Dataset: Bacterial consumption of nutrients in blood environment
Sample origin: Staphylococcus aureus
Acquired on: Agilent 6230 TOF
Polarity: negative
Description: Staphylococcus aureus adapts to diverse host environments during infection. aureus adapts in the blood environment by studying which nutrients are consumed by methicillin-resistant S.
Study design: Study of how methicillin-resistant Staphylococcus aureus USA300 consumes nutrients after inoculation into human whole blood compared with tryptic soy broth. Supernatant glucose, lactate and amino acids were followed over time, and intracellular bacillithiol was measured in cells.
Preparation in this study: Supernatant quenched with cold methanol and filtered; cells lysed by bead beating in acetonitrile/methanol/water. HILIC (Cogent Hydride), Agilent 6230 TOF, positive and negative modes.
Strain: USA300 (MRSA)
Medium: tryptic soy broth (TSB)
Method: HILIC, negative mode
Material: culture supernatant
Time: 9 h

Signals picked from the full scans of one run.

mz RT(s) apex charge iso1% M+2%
507.178 195 5.4e3 - - -
226.038 196 4.2e4 - - -
179.054 196 2.5e4 - - -
242.051 196 1.7e4 - - -
141.923 196 1.3e4 - - -
458.162 196 1.2e4 - - -
584.164 196 1.1e4 - - -
397.102 196 9.6e3 - - -
871.320 196 7.2e3 - - -
969.296 196 7.1e3 - - -
559.132 196 6.7e3 - - -
479.167 196 6.2e3 - - -
374.141 196 6.1e3 - - -
195.049 197 1.8e4 - - -
225.060 197 1.6e4 - - -
273.106 197 1.4e4 - - -
439.092 197 1.4e4 - - -
427.090 197 7.7e3 - - -
451.138 197 6.3e3 - - -
337.076 197 6.0e3 - - -
389.123 198 3.7e4 - - -
341.108 198 2.3e4 - - -
390.128 198 1.9e4 - - -
391.127 198 1.7e4 - - -
263.077 198 1.2e4 - - -
273.138 198 1.2e4 - - -
164.956 198 1.2e4 - - -
353.128 198 9.4e3 - - -
300.036 198 8.0e3 - - -
328.134 198 6.8e3 - - -
322.087 198 6.1e3 - - -
355.069 199 2.1e4 - - -
247.056 199 1.1e4 - - -
453.154 199 6.4e3 - - -
392.158 199 6.3e3 - - -
253.056 199 5.7e3 - - -
599.238 199 5.3e3 - - -
420.159 200 2.1e4 1 39 42
394.067 200 2.0e4 - - -
416.139 200 8.7e3 - - -
450.148 200 8.3e3 - - -
324.101 200 6.7e3 - - -
354.123 200 6.6e3 - - -
303.146 200 6.1e3 - - -
287.122 201 1.8e4 - - -
495.185 201 1.3e4 - - -
487.240 201 1.1e4 - - -
383.114 201 1.0e4 - - -
458.171 201 9.8e3 - - -
496.084 201 8.7e3 - - -
484.136 201 6.6e3 - - -
581.233 201 6.6e3 - - -
337.073 201 6.3e3 - - -
593.165 201 5.7e3 - - -
583.261 201 5.7e3 - - -
638.311 201 5.6e3 - - -
761.418 201 5.6e3 - - -
551.211 201 5.5e3 - - -
486.183 202 4.4e4 - - -
371.079 202 3.4e4 1 17 -
289.070 202 2.5e4 - - -
395.111 202 2.2e4 - - -
303.090 202 1.8e4 - - -
326.073 202 1.4e4 - - -
360.122 202 9.4e3 - - -
275.068 202 9.1e3 - - -
455.115 202 8.8e3 - - -
517.222 202 6.8e3 - - -
428.166 202 6.4e3 - - -
257.084 202 6.0e3 - - -
832.458 202 6.0e3 - - -
423.148 202 5.9e3 - - -
518.212 202 5.4e3 - - -
380.194 203 7.4e3 - - -
623.197 203 7.3e3 - - -
299.093 203 6.8e3 - - -
274.107 203 6.7e3 - - -
514.803 203 5.6e3 - - -
266.073 204 2.3e4 - - -
291.089 204 2.2e4 - - -
321.084 204 2.0e4 - - -
367.088 204 1.4e4 - - -
124.954 204 1.3e4 - - -
220.055 204 7.6e3 - - -
497.297 204 6.4e3 - - -
347.081 204 6.1e3 - - -
529.226 204 5.8e3 - - -
361.135 204 5.3e3 - - -
404.167 205 4.3e4 1 29 45
442.162 205 1.9e4 - - -
416.145 205 7.7e3 - - -
388.180 205 7.2e3 - - -
394.845 205 7.2e3 - - -
407.159 205 6.9e3 - - -
359.152 205 6.3e3 - - -
351.088 206 3.9e4 - - -
573.251 206 2.0e4 - - -
376.110 206 8.9e3 - - -
533.166 206 8.7e3 - - -
156.924 206 8.3e3 - - -
300.033 206 8.2e3 - - -
431.184 206 6.1e3 - - -
234.988 207 2.5e4 - - -
531.164 207 2.0e4 - - -
487.189 207 1.5e4 1 50 -
519.198 207 1.2e4 1 41 -
196.032 207 1.1e4 - - -
614.277 207 1.0e4 - - -
182.029 207 8.9e3 - - -
352.105 207 7.5e3 - - -
466.165 207 7.1e3 - - -
433.157 207 6.9e3 - - -
374.154 207 6.3e3 - - -
153.867 208 2.5e4 - - -
375.065 208 1.6e4 - - -
196.029 208 1.0e4 - - -
483.214 208 8.7e3 - - -
617.243 208 8.6e3 - - -
339.085 209 1.6e4 - - -
482.200 209 1.0e4 - - -
574.260 209 7.2e3 - - -
551.977 209 6.1e3 - - -
456.162 209 5.7e3 - - -
312.059 210 4.3e4 - - -
319.081 210 2.6e4 - - -
349.166 210 1.5e4 - - -
413.165 210 1.1e4 - - -
275.063 210 1.0e4 - - -
318.105 210 1.0e4 - - -
987.337 210 8.2e3 1 47 -
513.224 210 8.0e3 - - -
269.114 210 7.8e3 - - -
346.096 210 7.4e3 - - -
318.049 210 6.4e3 - - -
488.203 210 6.1e3 - - -
297.145 210 5.7e3 - - -
427.977 210 5.5e3 - - -
137.891 211 2.5e4 - - -
370.020 211 1.4e4 - - -
432.019 211 1.2e4 - - -
452.180 211 1.0e4 - - -
331.146 211 9.6e3 - - -
351.170 211 9.0e3 - - -
300.037 211 8.5e3 - - -
305.074 211 7.6e3 - - -
418.165 211 7.5e3 - - -
489.977 211 7.1e3 - - -
372.018 211 5.7e3 - - -
493.176 211 5.7e3 - - -
282.073 211 5.6e3 - - -
214.082 212 2.8e4 - - -
328.076 212 2.2e4 - - -
260.088 212 1.9e4 - - -
357.126 212 1.4e4 - - -
471.268 212 1.2e4 - - -
482.194 212 1.2e4 - - -
292.070 212 9.1e3 - - -
397.171 212 8.6e3 - - -
285.142 212 6.4e3 - - -
474.193 212 6.0e3 - - -
959.986 212 5.6e3 - - -
369.140 213 3.1e4 - - -
335.078 213 1.9e4 - - -
815.339 213 1.6e4 1 50 -
308.020 213 1.1e4 - - -
434.148 213 1.1e4 - - -
472.171 213 8.4e3 - - -
310.016 213 8.1e3 - - -
301.118 213 7.7e3 - - -
402.217 213 6.4e3 - - -
1037.994 213 6.3e3 - - -
443.171 213 6.1e3 - - -
386.148 213 5.5e3 - - -
378.187 214 1.5e4 - - -
499.190 214 1.2e4 - - -
521.204 214 8.5e3 - - -
299.097 214 7.7e3 - - -
444.241 214 7.5e3 - - -
538.355 214 5.9e3 - - -
537.265 215 1.5e4 - - -
315.119 215 1.1e4 - - -
711.257 215 5.8e3 - - -
579.213 215 5.6e3 - - -
557.239 215 5.4e3 - - -
345.056 216 6.0e3 - - -
401.147 216 5.5e3 - - -
611.238 216 5.5e3 - - -
297.140 216 5.3e3 - - -
290.075 217 4.4e4 1 25 -
419.137 217 1.7e4 - - -
239.056 217 1.0e4 - - -
371.135 217 5.6e3 - - -
240.989 217 5.5e3 - - -
328.190 218 1.5e4 - - -
279.094 218 7.9e3 - - -
353.133 218 6.8e3 - - -
324.097 218 6.4e3 - - -
329.128 219 2.0e4 - - -
437.209 219 9.4e3 - - -
343.131 220 2.9e4 - - -
823.553 220 2.4e4 1 55 -
455.247 220 2.0e4 - - -
273.143 220 1.5e4 - - -
382.109 220 1.5e4 - - -
260.125 220 1.2e4 - - -
436.131 220 9.8e3 - - -
235.040 220 8.7e3 - - -
406.119 221 1.6e4 - - -
262.059 221 1.3e4 - - -
411.183 221 9.8e3 - - -
283.083 221 7.5e3 - - -
368.128 221 6.0e3 - - -
380.102 223 4.8e4 - - -
421.135 223 1.1e4 - - -
383.150 223 8.5e3 - - -
138.889 223 8.1e3 - - -
299.092 223 7.3e3 - - -
248.041 223 7.0e3 - - -
421.186 223 6.7e3 - - -
335.147 223 5.8e3 - - -
488.212 223 5.6e3 - - -
648.327 223 5.5e3 - - -
309.088 224 4.3e4 1 21 -
339.128 224 1.2e4 - - -
485.221 224 8.3e3 - - -
531.239 224 6.2e3 - - -
612.263 225 3.6e4 1 38 -
311.079 225 1.9e4 - - -
382.186 225 1.2e4 - - -
701.167 225 1.2e4 - - -
763.168 225 9.5e3 - - -
741.187 225 9.4e3 - - -
275.068 225 8.2e3 - - -
1037.988 225 7.5e3 - - -
455.187 225 7.4e3 - - -
300.049 225 6.3e3 - - -
611.227 225 5.5e3 - - -
621.228 226 3.7e4 1 31 -
339.123 226 1.1e4 - - -
375.187 226 1.1e4 - - -
513.236 226 1.0e4 - - -
357.115 226 9.1e3 - - -
360.116 226 7.7e3 - - -
390.163 226 7.5e3 - - -
467.206 226 7.0e3 - - -
346.106 226 6.7e3 - - -
821.125 226 6.6e3 - - -
592.265 226 5.8e3 - - -
339.196 226 5.3e3 - - -
759.126 227 6.6e3 - - -
415.216 228 3.2e4 - - -
817.445 228 2.4e4 - - -
643.210 228 2.3e4 1 36 -
312.190 228 1.1e4 - - -
341.106 228 1.1e4 - - -
303.145 228 9.8e3 - - -
321.090 228 9.3e3 - - -
649.200 228 8.3e3 - - -
456.219 228 8.0e3 - - -
473.243 228 7.9e3 - - -
164.011 228 7.8e3 - - -
454.185 228 7.3e3 - - -
413.175 228 7.2e3 - - -
534.297 228 6.9e3 - - -
626.276 228 6.8e3 - - -
610.287 228 6.7e3 - - -
584.230 228 6.2e3 - - -
703.167 228 6.1e3 - - -
487.208 228 6.1e3 - - -
313.083 228 5.6e3 - - -
883.130 228 5.4e3 - - -
273.138 229 1.5e4 - - -
315.106 229 1.4e4 - - -
104.953 229 9.3e3 - - -
416.186 229 9.0e3 - - -
318.108 229 8.8e3 - - -
409.180 229 7.8e3 - - -
371.143 229 7.0e3 - - -
359.092 229 5.5e3 - - -
623.197 229 5.2e3 - - -
652.296 230 1.2e4 1 47 -
470.194 230 1.2e4 - - -
315.150 230 1.1e4 - - -
262.062 230 8.8e3 - - -
473.248 230 8.0e3 - - -
581.210 231 4.3e4 1 29 45
365.200 231 2.4e4 - - -
818.452 231 1.1e4 - - -
639.169 231 8.9e3 - - -
189.034 231 7.1e3 - - -
181.020 231 5.3e3 - - -
660.235 231 5.3e3 - - -
342.166 232 4.3e4 - - -
424.183 232 2.5e4 - - -
533.214 232 2.1e4 - - -
269.038 232 1.8e4 - - -
591.240 232 1.5e4 - - -
225.010 232 1.4e4 - - -
432.176 232 1.0e4 - - -
535.217 232 9.4e3 - - -
397.165 232 9.2e3 - - -
271.126 232 8.8e3 - - -
584.224 232 6.9e3 - - -
641.166 232 6.9e3 - - -
360.181 232 6.1e3 - - -
486.214 232 6.0e3 - - -
136.972 233 1.3e4 - - -
298.074 233 1.3e4 - - -
483.192 233 6.4e3 - - -
464.155 234 1.8e4 - - -
723.367 234 1.5e4 - - -
430.192 234 8.9e3 - - -
326.113 234 7.3e3 - - -
385.162 234 6.0e3 - - -
325.115 235 2.4e4 - - -
450.143 235 1.8e4 - - -
598.515 235 1.3e4 - - -
421.171 235 1.2e4 - - -
454.191 235 7.8e3 - - -
494.168 235 7.4e3 - - -
514.240 235 6.5e3 - - -
711.256 235 6.4e3 - - -
626.547 235 6.0e3 - - -
522.319 235 5.7e3 - - -
985.444 235 5.6e3 - - -
239.058 236 1.3e4 - - -
324.103 236 1.1e4 - - -
411.111 236 8.4e3 - - -
383.154 236 7.3e3 - - -
456.211 236 7.0e3 - - -
491.243 236 6.7e3 - - -
659.226 236 6.2e3 - - -
445.191 237 1.3e4 - - -
422.128 237 1.2e4 - - -
157.009 237 7.4e3 - - -
670.300 237 5.4e3 - - -
353.142 238 2.8e4 - - -
405.117 238 1.0e4 - - -
361.155 238 9.2e3 - - -
236.090 238 9.1e3 - - -
724.374 238 7.8e3 - - -
439.257 238 7.4e3 - - -
498.316 238 7.0e3 - - -
566.162 238 6.6e3 - - -
584.233 238 6.0e3 - - -
399.156 238 5.3e3 - - -
235.037 239 7.5e3 - - -
443.215 239 7.1e3 - - -
579.211 239 5.5e3 - - -
307.101 240 1.9e4 - - -
288.063 240 8.5e3 - - -
423.180 240 8.1e3 - - -
378.918 240 8.0e3 - - -
555.248 240 5.9e3 - - -
212.015 240 5.4e3 - - -
268.900 240 5.3e3 - - -
497.298 241 1.4e4 - - -
391.212 241 1.4e4 - - -
182.033 241 1.0e4 - - -
468.205 241 8.8e3 - - -
600.530 241 8.1e3 - - -
317.104 241 7.6e3 - - -
627.556 241 6.0e3 - - -
576.312 241 5.8e3 - - -
597.154 241 5.5e3 - - -
225.060 242 4.5e4 - - -
452.141 242 9.7e3 - - -
321.102 242 9.4e3 - - -
587.261 242 9.3e3 - - -
294.091 242 9.3e3 - - -
601.527 242 8.2e3 - - -
536.268 242 6.2e3 - - -
288.116 242 6.1e3 - - -
171.010 242 5.8e3 - - -
431.175 242 5.4e3 - - -
289.135 243 2.3e4 - - -
403.166 243 9.0e3 - - -
502.237 243 7.3e3 - - -
575.318 243 5.9e3 - - -
154.035 243 5.8e3 - - -
400.908 243 5.5e3 - - -
504.246 243 5.4e3 - - -
334.152 244 2.6e4 1 25 -
500.191 244 1.0e4 - - -
308.099 244 9.7e3 - - -
501.222 244 8.3e3 - - -
375.101 244 6.4e3 - - -
385.152 244 6.2e3 - - -
287.114 245 2.2e4 - - -
232.941 245 6.8e3 - - -
795.224 245 6.5e3 - - -
473.240 245 6.1e3 - - -
174.985 245 5.5e3 - - -
415.206 246 2.1e4 - - -
496.300 246 1.1e4 - - -
240.090 246 6.4e3 - - -
355.090 247 3.6e4 - - -
337.156 247 2.5e4 - - -
305.084 247 2.5e4 - - -
475.153 247 2.3e4 1 34 -
